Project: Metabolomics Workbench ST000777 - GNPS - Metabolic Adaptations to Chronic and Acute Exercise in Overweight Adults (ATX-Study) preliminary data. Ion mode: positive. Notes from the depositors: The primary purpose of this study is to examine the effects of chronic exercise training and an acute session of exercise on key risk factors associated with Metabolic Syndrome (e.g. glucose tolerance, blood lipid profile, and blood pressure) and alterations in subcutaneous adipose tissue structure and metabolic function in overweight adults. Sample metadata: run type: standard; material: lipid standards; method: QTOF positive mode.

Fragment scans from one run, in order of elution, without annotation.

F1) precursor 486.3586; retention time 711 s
88.113 69,
486.352 1000

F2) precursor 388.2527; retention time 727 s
88.112 117,
107.969 20,
303.036 67,
328.088 173,
371.232 443,
371.318 498,
388.255 1000

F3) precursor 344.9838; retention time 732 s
80.950 28,
88.112 30,
104.995 16,
112.978 51,
165.007 142,
181.012 192,
262.972 205,
262.986 514,
263.014 77,
285.056 80,
326.836 57,
327.209 115,
328.097 29,
328.200 201,
344.980 1000

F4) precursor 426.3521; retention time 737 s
88.111 588,
100.111 248,
102.131 36,
288.936 161,
366.092 407,
426.353 1000

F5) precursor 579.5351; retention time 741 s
253.251 5,
415.271 16,
519.266 7,
579.534 1000

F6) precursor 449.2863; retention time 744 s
59.063 155,
449.289 1000

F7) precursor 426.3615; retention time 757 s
88.112 594,
100.113 149,
102.129 25,
336.865 182,
426.357 1000

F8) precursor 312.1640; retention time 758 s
57.069 31,
73.028 156,
80.948 36,
89.063 38,
121.065 156,
133.082 175,
148.037 99,
183.100 1000,
207.920 263,
208.955 88,
225.878 122,
226.946 92,
234.935 217,
234.945 62,
239.146 751,
251.943 129,
251.965 193,
252.005 32,
267.147 132,
295.139 70,
295.190 418,
295.216 139

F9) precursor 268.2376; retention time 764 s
59.052 26,
73.030 112,
84.081 78,
108.079 36,
126.094 77,
127.086 51,
136.059 27,
143.156 491,
152.108 197,
167.078 30,
167.160 148,
183.004 62,
184.111 77,
185.163 62,
195.122 231,
209.166 330,
223.122 256,
226.155 137,
251.111 190,
251.164 90,
251.187 99,
268.237 1000

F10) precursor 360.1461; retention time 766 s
85.036 72,
91.041 75,
99.046 78,
104.991 107,
105.034 187,
127.041 162,
128.954 148,
133.977 181,
145.050 660,
163.059 566,
163.076 1000,
187.071 71,
272.053 172,
274.946 130,
289.101 177,
307.102 274,
325.115 988,
325.245 141,
343.104 363,
343.138 193,
343.161 145,
343.281 145

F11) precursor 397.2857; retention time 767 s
128.956 390,
155.033 481,
173.049 226,
216.944 190,
217.153 253,
232.951 557,
232.975 262,
256.966 344,
258.942 207,
276.922 286,
276.949 1000,
276.977 214,
279.090 215,
285.171 507,
292.986 661,
336.908 709,
336.952 236,
336.972 394,
336.991 394,
337.007 315,
339.152 593,
378.913 167

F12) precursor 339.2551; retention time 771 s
59.065 72,
98.976 788,
102.129 499,
158.996 822,
159.032 247,
180.986 50,
189.001 51,
219.016 276,
219.055 469,
219.096 124,
256.134 89,
256.168 119,
256.964 1000,
257.007 60,
278.903 404,
278.955 529,
279.047 980,
279.075 62,
279.101 280,
320.944 150,
320.959 67,
339.254 240

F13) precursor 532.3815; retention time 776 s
55.020 15,
143.013 83,
277.219 23,
329.213 243,
403.235 37,
515.363 246,
515.413 1000,
532.385 740

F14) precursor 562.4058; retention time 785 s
88.114 107,
562.398 1000

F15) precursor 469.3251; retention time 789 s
348.987 45,
469.326 1000

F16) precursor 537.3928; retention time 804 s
147.066 8,
281.053 69,
282.049 90,
342.023 17,
459.203 15,
504.105 31,
504.119 10,
520.138 23,
537.392 1000

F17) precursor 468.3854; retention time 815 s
88.114 43,
102.126 43,
133.088 76,
283.175 434,
451.361 65,
468.392 1000

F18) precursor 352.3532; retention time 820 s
59.063 16,
74.098 6,
86.094 6,
88.114 104,
102.126 31,
143.152 15,
149.021 35,
181.095 9,
197.130 27,
231.919 39,
232.920 10,
251.146 10,
265.168 16,
269.997 16,
279.095 59,
291.932 5,
291.973 44,
292.058 49,
310.175 23,
335.221 23,
335.280 12,
352.358 1000

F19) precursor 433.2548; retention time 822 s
80.948 11,
102.131 12,
104.991 17,
105.038 25,
186.994 28,
205.009 29,
247.018 13,
263.057 205,
263.086 26,
268.964 120,
277.114 27,
312.869 58,
328.932 15,
328.950 15,
345.060 106,
350.987 92,
354.883 23,
372.868 31,
372.959 47,
373.088 24,
416.264 42,
433.253 1000

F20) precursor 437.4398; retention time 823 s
59.060 27,
88.113 475,
102.131 95,
149.020 230,
149.030 57,
150.025 144,
164.992 45,
256.965 1000,
317.027 168,
336.167 86,
336.195 65,
350.211 88,
350.227 66,
377.033 46,
377.081 228,
377.201 743,
377.224 69,
377.253 183,
392.267 70,
392.288 117,
401.327 47,
437.444 628

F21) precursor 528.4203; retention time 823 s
88.119 22,
102.128 283,
111.079 13,
138.091 14,
143.150 14,
366.125 251,
385.184 47,
405.257 96,
443.130 100,
467.916 103,
468.193 206,
528.421 1000

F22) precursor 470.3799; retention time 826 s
88.114 221,
385.181 39,
470.382 1000

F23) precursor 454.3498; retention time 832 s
88.113 60,
102.129 20,
237.008 69,
263.018 104,
394.201 38,
413.265 1000,
454.343 34

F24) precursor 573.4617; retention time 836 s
59.062 67,
413.267 141,
415.274 213,
573.456 1000

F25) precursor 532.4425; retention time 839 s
55.020 10,
88.111 20,
89.006 23,
89.061 14,
115.022 21,
133.085 34,
143.015 191,
161.028 14,
165.089 19,
233.192 40,
277.216 76,
321.242 29,
329.213 257,
347.223 22,
403.234 136,
435.367 17,
515.357 326,
515.412 1000,
532.438 308

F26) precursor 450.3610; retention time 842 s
59.062 230,
60.067 39,
60.082 28,
88.112 44,
203.054 51,
365.105 1000

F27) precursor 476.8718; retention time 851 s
86.094 1000,
171.111 297,
356.939 643,
441.330 238

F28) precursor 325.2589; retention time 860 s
88.112 723,
242.187 96,
264.956 301,
264.983 401,
265.010 100,
325.262 1000

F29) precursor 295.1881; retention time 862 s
98.982 108,
113.953 232,
114.952 117,
130.978 93,
132.957 188,
137.063 95,
157.001 136,
161.096 138,
174.019 161,
174.997 144,
183.012 257,
193.015 151,
193.119 189,
212.140 317,
216.891 200,
234.069 312,
234.907 1000,
235.028 292,
235.063 459,
250.972 172,
276.892 204,
277.179 136

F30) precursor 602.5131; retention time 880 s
88.114 518,
212.118 219,
417.255 125,
537.253 52,
555.264 53,
602.520 1000

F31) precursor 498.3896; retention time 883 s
80.948 27,
88.113 227,
132.144 35,
263.016 37,
263.053 37,
273.964 38,
301.143 79,
316.915 27,
344.938 141,
372.966 431,
372.987 117,
385.004 59,
397.295 45,
413.265 1000,
438.087 32,
463.120 81,
480.313 66

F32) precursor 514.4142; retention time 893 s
88.113 297,
413.272 107,
514.409 1000

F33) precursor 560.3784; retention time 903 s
231.980 79,
560.381 1000

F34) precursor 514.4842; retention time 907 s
88.113 1000,
102.128 22,
329.215 116,
413.273 585,
514.483 870

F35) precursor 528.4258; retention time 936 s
88.112 404,
102.129 1000

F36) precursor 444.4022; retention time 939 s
57.071 16,
88.110 14,
89.060 31,
102.127 31,
121.065 55,
133.085 63,
147.078 15,
165.091 80,
177.110 20,
185.116 46,
205.105 14,
209.118 29,
233.193 53,
277.215 41,
277.226 19,
315.182 601,
315.261 31,
427.305 1000,
427.347 15,
427.373 123

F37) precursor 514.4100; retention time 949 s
88.114 203,
413.264 73,
514.413 1000

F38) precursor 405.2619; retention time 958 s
98.977 14,
149.028 13,
240.916 27,
241.019 38,
243.892 22,
256.970 56,
268.937 29,
284.911 18,
284.954 36,
300.936 12,
300.963 46,
301.042 18,
301.059 18,
322.934 25,
326.941 25,
327.943 19,
344.889 26,
344.942 13,
344.983 68,
361.005 87,
370.919 27,
405.262 1000

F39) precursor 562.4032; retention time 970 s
88.113 73,
562.404 1000

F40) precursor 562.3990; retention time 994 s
88.112 93,
102.129 18,
562.400 1000

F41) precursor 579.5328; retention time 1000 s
123.114 8,
579.535 1000

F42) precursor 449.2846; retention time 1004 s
59.063 225,
388.946 28,
449.288 1000

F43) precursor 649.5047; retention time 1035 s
88.112 105,
562.403 1000,
649.507 374

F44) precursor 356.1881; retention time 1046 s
73.030 58,
88.113 25,
89.061 57,
121.065 104,
133.087 31,
165.089 104,
227.128 1000,
235.895 104,
242.927 84,
253.143 108,
260.935 175,
283.177 194,
295.942 116,
295.961 326,
311.168 48,
339.251 274,
356.189 907

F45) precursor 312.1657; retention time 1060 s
73.029 70,
88.115 39,
133.081 47,
165.091 26,
183.101 626,
216.935 30,
234.940 410,
239.148 350,
295.193 389,
295.228 106,
312.164 1000

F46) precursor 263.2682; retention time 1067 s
82.998 414,
88.115 56,
98.975 49,
101.009 527,
101.951 70,
104.993 487,
105.029 118,
132.138 297,
139.057 39,
142.967 88,
143.020 260,
143.055 1000,
162.009 47,
180.982 55,
181.017 39,
202.955 76,
203.034 96,
203.076 348,
203.112 689,
221.097 37,
244.933 45,
263.271 166

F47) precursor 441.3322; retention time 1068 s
88.115 74,
101.106 159,
128.952 269,
158.946 99,
172.945 104,
214.991 231,
216.930 639,
256.996 63,
258.954 317,
258.963 317,
271.074 195,
274.943 196,
276.947 656,
298.957 409,
320.874 71,
321.042 282,
378.942 230,
379.031 153,
380.862 231,
380.963 1000,
381.032 308,
381.070 308

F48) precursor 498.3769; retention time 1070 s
88.114 309,
263.017 57,
316.913 377,
344.946 546,
372.971 1000,
372.991 45,
377.987 46,
385.007 277,
411.258 48,
463.113 152

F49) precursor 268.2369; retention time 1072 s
59.059 188,
73.030 365,
84.085 261,
108.084 106,
126.091 183,
133.085 258,
143.152 974,
149.020 497,
152.107 226,
167.155 184,
184.107 110,
185.194 249,
195.124 668,
207.914 235,
209.166 633,
223.119 638,
226.112 122,
233.106 155,
251.109 258,
251.148 129,
251.185 290,
268.239 1000

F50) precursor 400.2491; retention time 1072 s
73.033 22,
74.097 30,
88.113 370,
89.059 50,
89.070 12,
121.060 39,
133.087 30,
165.090 34,
209.114 19,
211.953 13,
271.153 484,
276.902 29,
279.850 22,
280.089 15,
339.870 16,
339.972 32,
340.020 24,
355.205 33,
382.085 17,
383.278 1000

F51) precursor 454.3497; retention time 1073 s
88.113 398,
263.017 123,
266.156 99,
394.029 120,
413.256 246,
454.348 1000

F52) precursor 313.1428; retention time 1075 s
91.055 1000,
149.022 842,
184.101 72,
192.879 74,
205.083 551,
294.917 91,
296.162 274

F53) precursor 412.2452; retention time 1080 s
100.115 303,
231.927 22,
292.027 50,
351.911 55,
412.250 1000

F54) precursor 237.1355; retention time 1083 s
54.989 55,
88.112 151,
98.976 1000,
152.081 61,
158.904 78,
158.996 420,
159.033 436,
177.003 16,
219.046 36,
219.090 164

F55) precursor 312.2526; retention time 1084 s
57.072 68,
73.029 51,
183.104 846,
267.142 292,
295.185 205,
312.254 1000

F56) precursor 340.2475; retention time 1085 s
98.979 149,
102.128 71,
180.098 32,
197.134 33,
211.092 262,
211.110 114,
219.011 105,
219.027 35,
219.952 35,
257.968 151,
340.246 1000

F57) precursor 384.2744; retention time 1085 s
57.071 18,
73.027 62,
112.920 26,
165.086 16,
175.921 27,
217.974 107,
227.128 109,
255.128 341,
286.923 20,
323.992 330,
340.010 22,
384.276 1000

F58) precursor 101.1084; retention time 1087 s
55.056 66,
56.060 124,
59.064 483,
60.047 27,
83.087 40,
84.087 33,
101.110 1000

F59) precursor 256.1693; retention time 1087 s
59.052 58,
89.056 144,
105.033 251,
113.954 81,
127.086 95,
163.069 194,
163.081 367,
169.105 99,
196.981 178,
239.136 529,
239.151 1000,
256.168 41

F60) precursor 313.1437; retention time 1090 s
91.054 394,
149.025 765,
183.100 103,
184.105 83,
192.879 21,
205.085 350,
228.897 23,
239.075 47,
313.145 1000
